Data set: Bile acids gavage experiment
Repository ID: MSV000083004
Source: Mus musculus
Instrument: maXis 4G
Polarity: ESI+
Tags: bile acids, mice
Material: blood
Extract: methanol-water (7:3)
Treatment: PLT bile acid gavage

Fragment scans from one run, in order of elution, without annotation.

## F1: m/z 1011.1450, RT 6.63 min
	518.3190=100
	104.1112=35
	519.3235=22
	496.3353=15
	497.3430=4
	520.3369=4
	105.1163=3
	544.3356=2
	599.4279=2

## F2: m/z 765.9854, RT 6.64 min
	518.3188=100
	104.1111=33
	519.3235=22
	496.3387=16
	459.2481=7
	105.1165=6
	497.3401=6
	184.0799=5
	762.9872=3
	520.3248=3
	460.2476=3
	515.3168=2

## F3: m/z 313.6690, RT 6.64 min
	184.0735=100
	104.1110=38
	216.9767=30
	228.9782=26
	149.0147=22
	192.9561=14
	86.1021=14
	131.0022=14
	112.9934=13
	240.0975=12
	190.9651=11
	181.0296=10
	258.0442=9
	210.9719=9

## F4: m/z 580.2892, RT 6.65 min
	104.1105=100
	216.9816=23
	478.2523=18
	198.9668=15
	437.2000=14
	254.9908=12
	184.0753=11
	534.2805=10
	475.2109=10
	449.2018=10
	467.2075=9
	580.2863=7
	273.0032=7
	419.1772=7

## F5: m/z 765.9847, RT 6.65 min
	518.3188=100
	104.1122=90
	496.3423=36
	519.3191=28
	184.0735=23
	522.3513=17
	459.2446=10
	497.3438=9
	520.3365=8
	478.3208=7
	105.1075=6
	496.2897=6
	460.2601=6
	634.8914=6

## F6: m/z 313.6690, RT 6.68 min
	184.0752=100
	104.1095=31
	216.9814=25
	228.9810=20
	272.9990=20
	244.0242=19
	112.9948=17
	190.9650=17
	149.0155=16
	258.0354=15
	240.1039=14
	136.9332=12
	192.9643=11
	95.0887=10

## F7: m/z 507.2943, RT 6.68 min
	475.2098=100
	184.0743=70
	104.1114=54
	496.3378=48
	497.3401=18
	476.2138=17
	337.2737=16
	258.1085=11
	457.2028=10
	478.3213=10
	313.2759=9
	339.2900=8
	459.2465=8
	479.3241=7

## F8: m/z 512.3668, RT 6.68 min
	104.1115=100
	184.0748=55
	125.0024=20
	258.1090=18
	228.9813=13
	240.0961=13
	216.9790=8
	478.3314=8
	181.0259=8
	185.0812=7
	480.3500=7
	105.1155=6
	86.1021=6
	155.0107=5

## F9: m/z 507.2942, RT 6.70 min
	475.2094=100
	184.0754=55
	104.1113=43
	496.3349=40
	476.2166=23
	339.2878=18
	457.2060=13
	478.3247=13
	497.3503=11
	493.2279=10
	461.2509=8
	479.3289=6
	313.2734=6
	185.0779=6

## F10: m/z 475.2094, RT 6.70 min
	475.2113=100
	228.9782=56
	246.9882=41
	190.9637=38
	339.2859=32
	172.9548=23
	192.9585=21
	210.9687=20
	457.2007=20
	154.9450=17
	136.9331=11
	419.1880=11
	339.2145=10
	184.0764=8

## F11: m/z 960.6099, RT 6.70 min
	480.3063=100
	339.2866=40
	481.3093=29
	462.2966=20
	340.2895=9
	463.2973=7
	482.3115=4
	419.2570=4
	308.2942=2

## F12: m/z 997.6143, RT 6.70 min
	518.3165=100
	519.3199=31
	496.3358=22
	104.1112=13
	497.3439=12
	459.2424=10
	520.3290=9
	480.3041=9
	184.0750=8
	502.2839=6
	339.2859=6
	522.3442=6
	498.3481=4
	340.2917=3

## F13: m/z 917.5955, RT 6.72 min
	480.3059=100
	438.2959=59
	339.2878=41
	481.3103=28
	462.2952=17
	340.2914=13
	482.3612=11
	439.3037=10
	518.3176=9
	463.3030=6
	483.3613=6
	482.3126=5
	419.2567=5
	104.1127=5

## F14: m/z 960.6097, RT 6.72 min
	522.3533=100
	480.3076=55
	523.3569=27
	339.2877=19
	104.1113=18
	184.0739=16
	438.2943=15
	481.3035=12
	482.3590=11
	518.3211=11
	524.2717=8
	544.3414=7
	496.3341=7
	482.3137=6

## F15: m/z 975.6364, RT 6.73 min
	496.3370=100
	104.1115=32
	497.3435=19
	522.3504=16
	184.0724=14
	544.3347=10
	518.3206=10
	478.3227=7
	519.3182=6
	523.3590=6
	483.3489=6
	482.3540=5
	480.3170=4
	545.3508=3

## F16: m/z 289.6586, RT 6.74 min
	184.0746=100
	104.1123=47
	190.9644=45
	216.9779=37
	214.9397=35
	256.0031=28
	125.0040=21
	240.0957=19
	228.9787=17
	274.0105=17
	237.9961=16
	252.9563=15
	270.9616=14
	167.0239=14

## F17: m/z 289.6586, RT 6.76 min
	184.0737=100
	104.1117=45
	216.9816=32
	228.9806=30
	190.9655=29
	274.0134=24
	240.1001=19
	167.0240=18
	149.0155=15
	125.0004=15
	214.9418=14
	246.9883=14
	258.0406=13
	256.0071=11

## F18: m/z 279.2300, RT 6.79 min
	190.9637=100
	216.9784=62
	172.9541=62
	104.1110=50
	154.9427=40
	184.0733=38
	136.9336=32
	162.9510=18
	118.9227=16
	149.0146=13
	198.9717=12
	125.0024=11
	180.9576=9
	246.9871=8

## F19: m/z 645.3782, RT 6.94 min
	341.3026=100
	188.0924=44
	560.3317=25
	542.3220=17
	342.3100=17
	152.0733=16
	206.1043=11
	170.0824=10
	608.3521=9
	544.3267=9
	276.0626=8
	572.3348=8
	294.0711=8
	140.0750=7

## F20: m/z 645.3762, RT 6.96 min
	341.3034=100
	188.0923=48
	342.3122=18
	152.0708=15
	140.0757=13
	220.0390=12
	122.0682=9
	184.0721=9
	344.3137=7
	560.3318=7
	294.0738=7
	609.3579=6
	110.0629=6
	206.0994=6

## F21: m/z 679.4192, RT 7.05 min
	359.1885=100
	377.1980=48
	341.1792=43
	360.1926=20
	378.2108=7
	342.1723=5
	375.1943=3
	184.0788=3
	137.0606=3
	365.2009=3
	361.1858=2
	395.2001=2
	622.0450=2
	362.1959=2

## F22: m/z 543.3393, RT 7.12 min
	487.2764=100
	146.9828=84
	341.3029=43
	485.2682=15
	488.2831=15
	104.1110=10
	459.2426=8
	240.1004=7
	480.9945=6
	164.9952=6
	342.3050=6
	424.4688=6
	184.0754=5
	319.1842=4

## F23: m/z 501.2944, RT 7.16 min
	461.2623=100
	443.2551=14
	341.3003=14
	462.2646=7
	477.2231=6
	195.0053=5
	495.2295=3
	120.9677=2

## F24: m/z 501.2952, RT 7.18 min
	461.2613=100
	341.3022=17
	443.2487=13
	462.2654=7
	194.9990=4
	120.9659=4
	164.0143=4
	459.2532=3
	477.2256=3
	498.3442=3
	361.2753=3
	186.0800=2
	363.1915=2

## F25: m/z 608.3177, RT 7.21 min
	104.1105=100
	506.2932=27
	608.3265=18
	216.9810=14
	477.2252=14
	562.3220=11
	254.9886=11
	198.9645=10
	314.0663=10
	495.2401=10
	465.2289=10
	563.3187=8
	507.2950=8
	286.0422=8

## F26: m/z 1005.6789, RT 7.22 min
	524.3670=100
	525.3710=30
	546.3500=11
	104.1104=11
	184.0736=6
	526.3741=5
	547.3569=3
	506.3582=3
	482.3269=2

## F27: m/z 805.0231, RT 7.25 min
	546.3477=100
	104.1111=43
	524.3669=29
	547.3511=23
	487.2768=10
	525.3685=10
	184.0736=7
	805.0277=7
	548.3621=4
	488.2839=2
	526.3773=2

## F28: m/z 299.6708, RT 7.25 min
	184.0745=100
	104.1115=30
	216.9785=22
	149.0125=18
	228.9789=17
	190.9629=17
	254.9916=15
	131.0027=12
	192.9565=12
	112.9947=11
	125.0007=10
	246.9825=8
	86.1011=8
	240.0907=8

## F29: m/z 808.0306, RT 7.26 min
	546.3514=100
	104.1109=40
	524.3709=24
	547.3528=24
	525.3671=11
	548.3565=7
	487.2766=6
	184.0715=3
	805.0295=3
	526.3721=3
	805.5142=2

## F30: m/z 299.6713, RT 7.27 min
	184.0751=100
	216.9776=39
	104.1128=30
	125.0026=29
	112.9946=20
	228.9758=19
	246.9904=18
	149.0141=18
	131.0032=16
	136.9330=12
	198.9719=12
	172.9541=11
	192.9589=11
	244.0263=10

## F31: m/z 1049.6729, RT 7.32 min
	524.3680=100
	525.3752=23
	526.3124=18
	526.3774=10
	341.3015=8
	508.2960=6
	104.1086=6
	527.3163=5
	546.3530=4
	547.3489=4
	1047.7751=3
	106.0543=3
	527.3658=3
	184.0767=3

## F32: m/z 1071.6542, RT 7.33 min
	546.3514=100
	547.3553=31
	548.2984=23
	524.3837=13
	549.2971=10
	104.1123=9
	711.2885=8
	544.3330=7
	525.3719=6
	988.6914=6
	135.0022=6
	548.3624=5
	879.9209=5
	178.9608=5

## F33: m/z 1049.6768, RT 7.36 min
	524.3710=100
	525.3762=17
	508.3027=14
	526.3749=11
	184.0739=11
	104.1107=11
	526.3055=10
	341.3016=9
	546.3562=8
	527.3239=6
	572.3593=5
	106.0545=5
	1047.7284=5
	570.2823=5

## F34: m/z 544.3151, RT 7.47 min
	487.2766=100
	104.1114=58
	207.9985=23
	341.3083=20
	488.2798=19
	461.2659=16
	443.2485=15
	146.9850=10
	524.3724=9
	424.4534=8
	459.2542=7
	184.0781=7
	86.1035=7
	507.3548=7

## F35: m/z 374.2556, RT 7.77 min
	337.2039=100
	131.0043=48
	149.0131=42
	167.0241=30
	263.2324=29
	109.1043=28
	338.2066=24
	95.0911=23
	355.2119=21
	123.1207=16
	161.1345=16
	107.0882=15
	223.0518=15
	245.2226=14

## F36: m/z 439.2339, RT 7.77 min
	337.2032=100
	338.2029=25
	319.1918=20
	355.2144=15
	356.2086=4
	320.1933=4
	151.0500=4
	112.9964=4
	339.1968=3
	177.0158=3
	211.0635=3
	191.0841=2
	313.2668=2
	352.1917=2

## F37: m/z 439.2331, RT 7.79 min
	337.1992=100
	338.2061=33
	319.1944=33
	355.2118=13
	85.0356=8
	179.0694=6
	360.2179=6
	222.9602=6
	339.2097=6
	344.8971=5
	226.0962=5
	353.1830=5
	243.0961=5

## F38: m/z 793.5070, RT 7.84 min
	393.2302=100
	337.2036=85
	439.2367=34
	394.2336=21
	355.2164=14
	319.1932=12
	338.2064=11
	184.0746=10
	437.1881=9
	337.1665=6
	104.1079=4
	356.2193=4
	320.1982=4
	605.5438=4

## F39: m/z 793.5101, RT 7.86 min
	337.2024=100
	393.2304=72
	439.2308=30
	394.2297=21
	338.2057=20
	319.1919=16
	355.2145=14
	184.0724=10
	440.2380=8
	437.1939=5
	438.2194=4
	441.2943=3
	439.1865=3
	412.2567=3

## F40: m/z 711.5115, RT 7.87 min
	357.2381=100
	358.2431=25
	377.2640=11
	263.2346=3
	337.2641=2
	378.2735=2

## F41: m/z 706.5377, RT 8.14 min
	184.0749=100
	185.0806=11
	89.0657=11
	359.0178=6
	247.2050=6
	403.2993=6
	475.2190=5
	571.9357=5
	135.1215=5
	474.8473=5
	153.0521=5
	133.0880=5
	373.2410=5
	248.0801=5

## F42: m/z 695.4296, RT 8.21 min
	367.1930=100
	368.1960=21
	385.2075=11
	184.0732=5
	373.2189=3
	353.2654=3
	181.0845=3
	237.1050=2
	137.0581=2
	351.2234=2
	219.1015=2
	369.1954=2
	115.0587=2

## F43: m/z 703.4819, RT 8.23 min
	373.2062=100
	184.0742=52
	374.2134=27
	375.2113=11
	353.2661=9
	377.2625=6
	325.1417=5
	111.0881=5
	133.0855=5
	300.1337=5
	211.0687=4
	281.1317=4
	171.1142=4
	375.1369=4

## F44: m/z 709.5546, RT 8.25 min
	353.2665=100
	379.2798=61
	184.0736=24
	354.2691=19
	380.2849=14
	351.2278=5
	378.2635=4
	381.2829=4
	352.2222=3
	377.2679=3
	353.1551=3
	244.1449=2
	164.0818=2
	227.1008=2

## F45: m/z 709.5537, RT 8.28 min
	353.2656=100
	379.2789=97
	184.0730=42
	380.2803=23
	354.2712=22
	350.2119=14
	351.2243=13
	349.2076=12
	185.0779=5
	381.2882=5
	707.3362=4
	355.2710=4
	377.2666=4
	352.2370=4

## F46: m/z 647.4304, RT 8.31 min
	343.1931=100
	361.2018=50
	344.1994=17
	362.2052=9
	345.1909=6
	264.2804=4
	349.2385=4
	349.2107=4
	123.0815=3
	131.0898=3
	292.1569=3
	347.1867=3
	240.1254=3
	193.0838=3

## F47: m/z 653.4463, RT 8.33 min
	349.2110=100
	350.2093=38
	214.1403=11
	321.2144=10
	297.1287=9
	367.1752=9
	341.2951=7
	323.1362=6
	149.1337=6
	168.1424=6
	339.2847=6
	404.2715=6
	193.1281=5
	251.1267=5

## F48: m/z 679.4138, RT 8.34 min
	679.4120=100
	349.2108=16
	373.2039=11
	325.2055=10
	184.0760=8
	123.0477=7
	191.0742=7
	199.0878=6
	677.3847=6
	337.2765=6
	147.1032=6
	374.2112=6
	677.4557=5
	205.1415=5

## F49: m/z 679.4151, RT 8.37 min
	325.2095=100
	679.4147=31
	326.2135=13
	184.0746=6
	677.3998=2
	379.2801=2

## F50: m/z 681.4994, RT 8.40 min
	325.2090=100
	679.4209=26
	184.0755=22
	326.2145=15
	375.2188=11
	325.1714=6
	349.2061=5
	115.0767=3
	379.2754=3
	349.1769=3
	678.3964=3
	403.1891=3
	343.2227=3
	410.3259=3

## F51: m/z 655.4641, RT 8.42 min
	375.2239=100
	376.2309=21
	281.1433=14
	267.1223=13
	373.2159=13
	325.1610=10
	374.2093=9
	349.2084=8
	139.0409=7
	233.1505=6
	353.2640=6
	213.1217=6
	223.0880=6
	302.1412=6

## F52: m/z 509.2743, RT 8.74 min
	509.2753=100
	453.2125=17
	184.8885=4
	256.2591=4
	223.0919=4
	102.0928=3
	180.1251=3
	454.2350=3
	124.0907=3
	321.1086=3
	471.2288=2
	85.0330=2
	297.1292=2
	139.1031=2

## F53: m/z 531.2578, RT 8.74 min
	531.2564=100
	375.1659=19
	431.2195=6
	181.0930=5
	205.1915=5
	187.1419=5
	179.1078=5
	269.1310=5
	359.1349=5
	251.1205=5
	137.1190=4
	189.0566=4
	223.0916=4
	218.9405=4

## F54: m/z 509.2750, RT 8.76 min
	509.2751=100
	453.2108=21
	454.2223=7
	256.2614=4
	121.1049=4
	323.1386=3
	219.0970=3
	455.2183=3
	303.2061=3
	135.0834=3
	126.0744=2
	119.0949=2
	217.1557=2
	381.1892=2

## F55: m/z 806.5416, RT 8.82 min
	184.0748=100
	146.9854=16
	133.0912=12
	750.5826=7
	147.1023=6
	208.0006=6
	737.4064=6
	205.1479=5
	191.1243=5
	312.9886=5
	235.1539=5
	185.0740=5
	325.2067=5
	124.9989=5

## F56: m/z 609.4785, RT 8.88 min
	327.2256=100
	184.0742=14
	328.2278=13
	123.0427=6
	329.2345=4
	209.1634=4
	438.2545=4
	493.3089=4
	509.2714=4
	135.0087=3
	293.1271=3
	295.1149=3
	367.1692=3
	309.2661=3

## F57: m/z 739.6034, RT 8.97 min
	381.2918=100
	184.0766=30
	382.2940=18
	185.0814=11
	147.1049=10
	191.1329=8
	133.0895=8
	383.3065=7
	177.1173=6
	383.1690=6
	313.2916=5
	193.1160=5
	117.0933=5
	213.1058=5

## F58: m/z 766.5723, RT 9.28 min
	184.0741=100
	185.0759=11
	177.1124=11
	147.1062=8
	199.0966=7
	201.1367=7
	347.2044=7
	195.0016=6
	359.1952=5
	627.5403=5
	133.1067=5
	345.2037=5
	441.2708=5
	629.5421=5

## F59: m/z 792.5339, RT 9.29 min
	184.0772=100
	185.0779=16
	605.5509=13
	606.5482=10
	184.0464=8
	607.5518=7
	135.0043=7
	199.0920=7
	213.1149=6
	159.1310=6
	341.3068=6
	352.2756=6
	195.0002=5
	603.5267=5

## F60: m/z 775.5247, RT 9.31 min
	184.0731=100
	133.0865=14
	199.0968=14
	191.1292=11
	135.0049=11
	562.8843=9
	162.1209=9
	177.1065=8
	164.0099=8
	773.4384=8
	103.0810=7
	185.0827=7
	196.0110=7
	679.4645=7
